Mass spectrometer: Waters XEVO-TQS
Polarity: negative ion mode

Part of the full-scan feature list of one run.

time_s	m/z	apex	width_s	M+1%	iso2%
53	449.917	1.2e7	18	-	-
53	450.173	1.2e7	18	-	-
53	450.430	1.1e7	79	-	-
53	449.789	1.1e7	21	-	-
53	449.981	1.0e7	74	-	-
53	450.045	1.0e7	16	-	-
53	450.558	8.6e6	24	-	-
53	449.725	7.9e6	11	-	-
53	450.494	7.2e6	82	-	-
53	449.661	6.3e6	37	-	-
53	151.405	6.0e6	21	-	-
53	451.390	4.3e6	13	-	-
53	450.814	4.0e6	69	-	-
53	451.518	3.5e6	13	-	-
53	451.582	3.2e6	53	-	-
53	92.952	2.4e6	161	-	-
53	479.427	2.0e6	26	-	-
55	451.646	2.0e6	40	-	-
66	216.450	2.5e6	13	-	-
66	137.128	2.1e6	58	-	-
66	170.612	1.9e6	95	-	-
66	160.752	1.8e6	21	-	-
69	146.731	2.5e6	95	-	-
69	152.173	2.3e6	66	-	-
71	136.744	2.9e6	24	-	-
74	61.707	5.6e6	158	-	-
74	498.503	2.2e6	29	-	-
74	136.040	2.2e6	47	-	-
74	168.627	2.1e6	37	-	-
74	266.833	2.0e6	42	-	-
74	135.719	2.0e6	34	-	-
74	265.105	1.9e6	24	-	-
76	147.051	2.5e6	74	-	-
76	114.464	2.2e6	16	-	-
76	265.169	2.1e6	63	-	-
76	156.911	1.9e6	116	-	-
76	499.015	1.9e6	71	-	-
79	61.835	6.0e6	95	-	-
79	62.283	3.6e6	90	-	-
79	151.917	2.3e6	61	-	-
79	124.067	1.9e6	66	-	-
82	61.899	6.9e6	79	-	-
82	61.515	3.8e6	40	-	-
82	151.469	2.6e6	58	-	-
82	499.079	2.0e6	26	-	-
82	89.174	2.0e6	29	-	-
82	88.982	1.9e6	42	-	-
82	367.275	1.9e6	21	-	-
84	61.771	6.9e6	216	-	-
84	168.819	2.2e6	87	-	-
84	136.680	2.1e6	150	-	-
84	266.961	1.8e6	58	-	-
87	170.740	2.8e6	37	-	-
90	498.759	2.3e6	129	-	-
92	62.155	6.5e6	74	-	-
95	93.208	3.3e6	32	-	-
95	137.192	2.3e6	21	-	-
98	61.579	5.0e6	161	-	-
98	164.722	4.6e6	24	-	-
98	201.086	2.3e6	18	-	-
98	117.153	2.2e6	29	-	-
98	170.676	2.2e6	90	-	-
98	479.363	2.0e6	61	-	-
100	479.235	3.0e6	40	-	-
100	478.787	2.2e6	69	-	-
100	152.237	1.8e6	63	-	-
103	137.000	2.9e6	42	-	-
103	284.246	2.0e6	55	-	-
103	268.882	2.0e6	63	-	-
105	170.932	2.2e6	95	-	-
105	92.631	2.1e6	37	-	-
111	92.759	2.5e6	90	-	-
111	123.811	2.4e6	24	-	-
113	168.691	2.4e6	40	-	-
113	125.796	1.9e6	21	-	-
113	135.975	1.8e6	63	-	-
119	479.107	1.9e6	47	-	-
119	498.375	1.9e6	24	-	-
121	61.963	6.3e6	140	-	-
121	283.862	2.1e6	42	-	-
121	158.703	1.8e6	21	-	-
124	478.467	2.9e6	16	-	-
124	168.947	2.6e6	13	-	-
124	284.054	1.9e6	32	-	-
124	479.427	1.8e6	13	-	-
127	61.643	5.4e6	129	-	-
127	123.555	2.0e6	119	-	-
129	151.725	2.1e6	53	-	-
132	264.913	2.4e6	29	-	-
132	157.103	1.9e6	84	-	-
132	156.847	1.8e6	18	-	-
132	61.451	1.8e6	76	-	-
134	255.758	2.4e6	103	-	-
134	451.646	2.4e6	16	-	-
134	284.310	1.8e6	40	-	-
140	147.115	2.8e6	53	-	-
140	151.597	1.8e6	37	-	-
142	498.631	2.2e6	53	-	-
142	151.981	1.9e6	40	-	-
145	125.988	2.2e6	21	-	-
145	283.734	1.9e6	21	-	-
153	233.031	2.0e6	13	-	-
156	124.067	1.8e6	34	-	-
158	269.330	1.8e6	32	-	-
161	267.218	2.1e6	26	-	-
163	451.582	2.1e6	34	-	-
163	499.015	1.8e6	32	-	-
166	217.347	2.6e6	69	-	-
166	479.427	1.8e6	40	-	-
169	147.179	3.0e6	24	-	-
169	146.603	2.5e6	58	-	-
171	123.619	1.9e6	34	-	-
171	136.168	1.8e6	47	-	-
174	498.951	2.4e6	37	-	-
174	89.174	2.3e6	45	-	-
174	267.089	2.3e6	11	-	-
177	62.027	7.0e6	61	-	-
177	241.034	2.3e6	16	-	-
177	498.439	2.1e6	29	-	-
177	256.078	2.1e6	21	-	-
179	123.747	2.2e6	148	-	-
179	92.759	2.1e6	13	-	-
179	146.475	2.0e6	21	-	-
179	120.802	1.9e6	76	-	-
182	164.786	3.7e6	58	-	-
184	255.950	2.2e6	45	-	-
184	170.804	1.8e6	66	-	-
184	232.967	1.8e6	37	-	-
187	125.796	2.1e6	66	-	-
187	232.775	1.9e6	90	-	-
190	217.027	7.9e6	29	-	-
190	267.089	2.3e6	16	-	-
190	172.660	1.9e6	11	-	-
192	146.667	2.5e6	13	-	-
192	135.975	2.3e6	24	-	-
192	156.911	1.9e6	61	-	-
195	171.700	2.7e6	29	-	-
195	88.982	1.8e6	24	-	-
200	498.503	2.1e6	32	-	-
203	146.987	3.1e6	21	-	-
203	233.096	2.8e6	11	-	-
208	233.224	2.4e6	24	-	-
208	137.128	2.0e6	79	-	-
211	89.110	2.2e6	42	-	-
216	146.923	2.8e6	16	-	-
216	201.150	2.4e6	16	-	-
216	151.917	2.4e6	18	-	-
219	147.179	2.1e6	21	-	-
219	136.744	1.9e6	71	-	-
219	137.256	1.8e6	40	-	-
221	62.091	7.0e6	37	-	-
221	123.875	2.7e6	108	-	-
221	146.731	2.5e6	16	-	-
227	146.795	3.1e6	18	-	-
227	124.003	2.2e6	37	-	-
227	136.872	2.2e6	92	-	-
227	88.598	1.9e6	26	-	-
227	88.726	1.9e6	21	-	-
229	140.905	6.0e7	11	-	-
229	140.841	5.4e7	11	-	-
229	140.969	5.2e7	8	-	-
229	141.033	5.1e7	8	-	-
229	140.777	4.9e7	8	-	-
229	140.713	4.7e7	11	-	-
229	141.161	4.7e7	8	-	-
229	141.097	4.2e7	11	-	-
229	141.225	3.6e7	8	-	-
229	140.649	3.6e7	11	-	-
229	141.289	2.9e7	8	-	-
229	140.585	2.6e7	11	-	-
229	140.521	2.1e7	8	-	-
229	141.353	1.5e7	11	-	-
229	140.457	1.2e7	11	-	-
229	141.417	6.8e6	13	-	-
229	171.124	3.7e6	11	-	-
229	171.060	3.4e6	16	-	-
229	118.817	2.7e6	24	-	-
229	118.753	2.2e6	16	-	-
229	266.641	2.0e6	11	-	-
229	266.705	2.0e6	40	-	-
229	118.689	2.0e6	21	-	-
229	267.154	1.8e6	34	-	-
232	146.859	3.3e6	42	-	-
232	200.765	1.8e6	45	-	-
232	200.958	1.8e6	34	-	-
235	121.186	2.8e6	21	-	-
237	89.046	3.0e6	26	-	-
237	267.218	1.8e6	47	-	-
240	171.828	3.2e6	18	-	-
240	136.040	1.9e6	18	-	-
242	172.532	2.0e6	29	-	-
242	201.022	2.0e6	45	-	-
248	120.994	3.0e6	16	-	-
248	147.179	2.3e6	24	-	-
248	187.129	1.9e6	97	-	-
250	114.656	3.6e6	29	-	-
250	118.945	2.3e6	40	-	-
250	127.973	1.8e6	16	-	-
253	58.442	2.0e6	50	-	-
256	114.464	2.3e6	13	-	-
